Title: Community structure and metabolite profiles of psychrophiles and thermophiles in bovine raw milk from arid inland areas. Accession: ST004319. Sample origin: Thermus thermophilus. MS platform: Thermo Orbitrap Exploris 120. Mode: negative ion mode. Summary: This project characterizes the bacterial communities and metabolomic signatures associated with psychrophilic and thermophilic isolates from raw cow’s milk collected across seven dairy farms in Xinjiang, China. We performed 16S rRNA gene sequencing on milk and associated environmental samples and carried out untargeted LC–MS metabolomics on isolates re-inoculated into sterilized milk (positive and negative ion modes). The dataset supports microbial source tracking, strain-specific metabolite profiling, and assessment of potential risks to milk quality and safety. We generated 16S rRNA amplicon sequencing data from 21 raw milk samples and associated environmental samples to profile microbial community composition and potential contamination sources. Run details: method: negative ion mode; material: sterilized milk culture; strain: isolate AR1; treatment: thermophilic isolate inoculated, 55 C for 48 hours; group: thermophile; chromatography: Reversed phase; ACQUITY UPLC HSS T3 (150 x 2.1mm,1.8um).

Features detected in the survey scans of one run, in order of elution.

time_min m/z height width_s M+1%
0.75 176.057 6.9e4 2 -
0.75 188.057 6.0e4 2 -
0.75 611.161 5.8e4 1 -
0.75 312.856 5.4e4 3 -
0.75 612.161 5.2e4 1 -
0.75 208.790 4.4e4 1 -
0.75 137.036 4.4e4 3 -
0.75 194.994 4.1e4 3 -
0.75 774.213 3.8e4 1 -
0.75 211.930 3.6e4 3 -
0.75 308.856 3.5e4 3 -
0.75 773.214 3.4e4 2 -
0.75 381.881 3.4e4 2 -
0.75 174.041 3.3e4 1 -
0.75 186.046 2.6e4 1 -
0.75 150.890 2.2e4 3 -
0.75 319.919 1.6e5 1 -
0.75 182.930 1.4e5 1 -
0.75 213.880 1.3e5 4 -
0.75 692.187 5.7e4 1 -
0.75 215.877 5.0e4 4 -
0.75 171.889 5.0e4 1 -
0.75 332.858 3.9e4 1 -
0.75 398.916 3.5e4 3 -
0.75 173.886 3.5e4 1 -
0.75 160.976 3.1e4 2 -
0.75 314.858 2.7e4 2 -
0.75 692.689 2.0e4 1 -
0.76 191.858 1.4e5 2 -
0.76 863.245 1.4e5 2 31
0.76 112.955 1.3e5 2 -
0.76 241.047 1.2e5 3 -
0.76 140.987 1.0e5 2 -
0.76 343.886 9.4e4 3 33
0.76 146.966 9.1e4 1 -
0.76 193.855 7.7e4 1 -
0.76 352.856 4.8e4 1 -
0.76 198.908 4.7e4 1 -
0.76 366.909 4.5e4 1 -
0.76 394.913 4.3e4 3 -
0.76 412.923 3.3e4 2 -
0.76 119.947 3.2e4 1 -
0.76 411.924 2.9e4 3 -
0.76 408.925 2.5e4 5 -
0.76 355.100 2.1e4 1 -
0.76 186.077 1.8e4 7 -
0.76 110.976 1.2e5 1 -
0.76 216.881 8.7e4 1 -
0.76 396.913 5.7e4 5 -
0.76 225.927 5.6e4 1 -
0.76 235.954 5.4e4 1 -
0.76 218.877 5.1e4 1 -
0.76 245.895 5.1e4 1 -
0.76 393.915 4.2e4 5 -
0.76 583.089 4.2e4 1 -
0.76 585.087 4.2e4 1 -
0.76 414.924 3.6e4 3 -
0.76 390.915 3.2e4 2 -
0.76 180.842 3.0e4 2 -
0.76 192.857 2.8e4 3 -
0.76 599.095 1.9e4 1 -
0.77 243.900 1.4e5 1 -
0.77 161.914 6.7e4 2 -
0.77 728.212 5.9e4 2 -
0.77 227.961 3.8e4 2 -
0.77 597.098 3.2e4 2 -
0.77 395.914 2.8e4 5 -
0.77 338.796 2.6e4 4 -
0.77 304.043 2.5e4 1 -
0.77 164.003 2.2e4 3 -
0.77 128.932 1.7e4 1 -
0.77 257.820 1.6e5 2 -
0.77 255.823 1.5e5 2 -
0.77 455.072 1.3e5 2 18
0.77 437.098 7.2e4 3 15
0.77 483.103 6.5e4 2 -
0.77 259.817 5.1e4 3 -
0.77 513.114 4.7e4 2 -
0.77 462.065 3.6e4 1 -
0.77 491.137 2.8e4 2 -
0.77 890.263 2.7e4 1 -
0.77 410.924 2.2e4 2 -
0.77 312.938 1.3e4 1 -
0.77 435.045 9.1e4 2 -
0.77 615.146 3.9e4 2 -
0.77 117.929 3.0e4 2 -
0.77 297.823 2.8e4 1 -
0.77 827.269 2.6e4 3 -
0.77 601.135 1.7e4 1 -
0.77 141.020 1.3e4 1 -
0.78 711.222 1.6e5 3 27
0.78 881.256 1.5e5 2 38
0.78 126.905 7.1e4 1 -
0.78 873.275 6.6e4 3 45
0.78 464.118 6.2e4 2 -
0.78 437.042 5.6e4 2 -
0.78 665.216 4.1e4 4 -
0.78 777.162 2.8e4 2 -
0.78 471.049 2.5e4 1 -
0.78 439.040 2.1e4 2 -
0.78 333.800 2.1e4 1 -
0.78 239.078 1.5e4 2 -
0.78 123.009 1.5e4 2 -
0.78 477.012 1.7e5 2 33
0.78 503.162 1.3e5 3 -
0.78 479.108 5.2e4 2 -
0.78 124.041 4.1e4 98 -
0.78 337.797 3.4e4 3 -
0.78 481.061 2.5e4 4 -
0.78 334.798 2.4e4 4 -
0.79 746.224 9.6e4 2 28
0.79 891.285 3.5e4 3 -
0.79 290.982 3.4e4 2 -
0.79 221.067 3.1e4 3 -
0.79 449.098 2.8e4 3 -
0.79 783.745 2.7e4 3 -
0.79 787.193 2.6e4 3 -
0.79 378.076 2.5e4 3 -
0.79 439.087 9.9e4 4 -
0.79 781.203 4.8e4 3 -
0.79 143.916 4.2e4 6 -
0.79 379.070 4.0e4 2 -
0.79 732.211 3.2e4 2 -
0.79 379.052 2.5e4 3 -
0.79 447.071 2.3e4 3 -
0.79 342.799 1.8e4 3 -
0.80 903.273 4.1e4 2 -
0.80 504.166 3.8e4 2 -
0.80 487.168 2.2e4 3 -
0.80 356.019 2.1e4 2 -
0.80 105.020 2.0e4 3 -
0.80 165.056 2.0e4 3 -
0.80 303.234 1.8e4 3 -
0.80 446.152 1.7e4 2 -
0.80 113.025 1.3e5 4 -
0.80 466.125 1.0e5 3 -
0.80 272.971 8.9e4 4 13
0.80 302.065 7.6e4 3 -
0.80 474.147 7.6e4 3 25
0.80 533.174 6.3e4 4 -
0.80 845.279 5.8e4 2 -
0.80 745.228 5.8e4 2 -
0.80 470.152 3.6e4 3 -
0.80 110.958 3.4e4 3 -
0.80 354.988 3.3e4 2 -
0.80 312.095 3.2e4 4 -
0.80 329.085 3.0e4 4 -
0.80 136.992 2.8e4 2 -
0.80 488.163 2.7e4 2 -
0.80 299.099 2.5e4 5 -
0.80 304.062 2.3e4 2 -
0.80 183.030 2.1e4 5 -
0.80 783.152 2.0e4 3 -
0.80 374.095 2.0e4 2 -
0.80 275.054 1.8e4 3 -
0.80 523.144 1.8e4 2 -
0.81 885.274 1.0e5 2 31
0.81 527.130 9.7e4 3 -
0.81 185.013 9.5e4 2 -
0.81 119.035 9.0e4 4 -
0.81 245.044 6.3e4 2 -
0.81 493.124 5.5e4 2 -
0.81 751.211 5.4e4 2 -
0.81 318.059 4.8e4 2 -
0.81 471.068 4.8e4 3 -
0.81 621.099 4.7e4 4 50
0.81 217.049 3.7e4 2 -
0.81 487.000 3.5e4 2 -
0.81 289.070 3.3e4 2 -
0.81 382.975 3.3e4 1 -
0.81 202.044 2.7e4 1 -
0.81 813.186 2.6e4 2 -
0.81 162.049 2.6e4 8 -
0.81 535.029 2.0e4 3 -
0.81 263.078 2.0e4 3 -
0.81 402.924 1.9e4 1 -
0.81 133.051 1.7e4 4 -
0.81 176.895 1.6e4 3 -
0.81 306.969 1.0e5 2 -
0.81 457.051 9.2e4 3 -
0.81 517.073 7.9e4 3 22
0.81 143.035 7.8e4 4 -
0.81 258.047 5.6e4 2 -
0.81 597.180 5.4e4 2 47
0.81 114.934 5.2e4 3 -
0.81 266.089 4.1e4 4 -
0.81 375.070 3.5e4 3 -
0.81 495.104 3.4e4 2 -
0.81 146.961 3.0e4 4 -
0.81 291.040 3.0e4 3 -
0.81 236.871 2.5e4 3 -
0.81 485.000 2.5e4 2 -
0.81 528.162 2.3e4 2 -
0.81 381.103 2.2e4 2 -
0.81 243.018 1.9e4 2 -
0.81 181.014 1.7e4 5 -
0.82 367.106 1.5e5 2 17
0.82 117.929 1.0e5 3 -
0.82 529.159 7.9e4 2 -
0.82 261.979 6.6e4 3 -
